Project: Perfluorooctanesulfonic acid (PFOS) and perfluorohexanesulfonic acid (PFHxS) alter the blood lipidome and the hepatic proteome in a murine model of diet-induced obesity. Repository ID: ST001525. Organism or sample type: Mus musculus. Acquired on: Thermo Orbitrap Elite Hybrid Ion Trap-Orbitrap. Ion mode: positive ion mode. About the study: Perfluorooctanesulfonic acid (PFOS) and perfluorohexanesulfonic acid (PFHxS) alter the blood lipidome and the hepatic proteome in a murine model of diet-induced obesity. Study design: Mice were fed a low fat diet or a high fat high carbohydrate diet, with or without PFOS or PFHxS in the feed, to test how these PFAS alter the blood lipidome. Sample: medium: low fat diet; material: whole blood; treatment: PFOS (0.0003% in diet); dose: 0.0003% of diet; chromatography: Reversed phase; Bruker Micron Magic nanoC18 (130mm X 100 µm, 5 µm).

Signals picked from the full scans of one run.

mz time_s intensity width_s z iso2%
500.379 1982 2.3e3 20 - -
373.256 1982 1.2e3 100 - -
357.188 1982 1.2e3 45 - -
483.133 1982 9.4e2 43 - -
369.012 1982 7.6e2 12 - -
359.240 1983 3.1e3 122 - -
483.352 1983 1.7e3 18 - -
379.268 1983 1.4e3 43 - -
390.254 1983 1.1e3 27 - -
547.332 1983 9.8e2 28 - -
543.100 1983 7.6e2 87 - -
456.120 1983 7.2e2 15 - -
417.246 1986 1.2e3 30 - -
541.207 1986 8.1e2 44 - -
703.423 1986 7.7e2 56 - -
381.152 1987 9.5e2 92 - -
451.194 1987 8.1e2 59 - -
379.245 1987 7.7e2 18 - -
644.913 1987 7.3e2 15 - -
362.024 1989 2.7e3 137 - -
451.164 1989 2.1e3 68 - -
658.412 1989 1.2e3 60 - -
385.154 1989 1.0e3 73 - -
471.078 1989 9.6e2 57 - -
742.494 1989 8.4e2 47 - -
399.199 1991 3.0e3 33 - -
358.071 1991 2.9e3 33 - -
382.044 1991 1.4e3 103 - -
419.181 1991 8.6e2 14 - -
409.115 1993 2.2e3 88 - -
395.168 1993 1.6e3 89 - -
361.032 1993 1.5e3 57 - -
448.099 1993 1.4e3 186 - -
363.141 1993 1.3e3 84 - -
374.081 1993 1.2e3 179 - -
394.083 1993 1.1e3 158 - -
375.078 1993 8.6e2 118 - -
417.282 1993 7.9e2 19 - -
365.193 1998 3.6e3 130 1 -
381.188 1998 2.8e3 91 - -
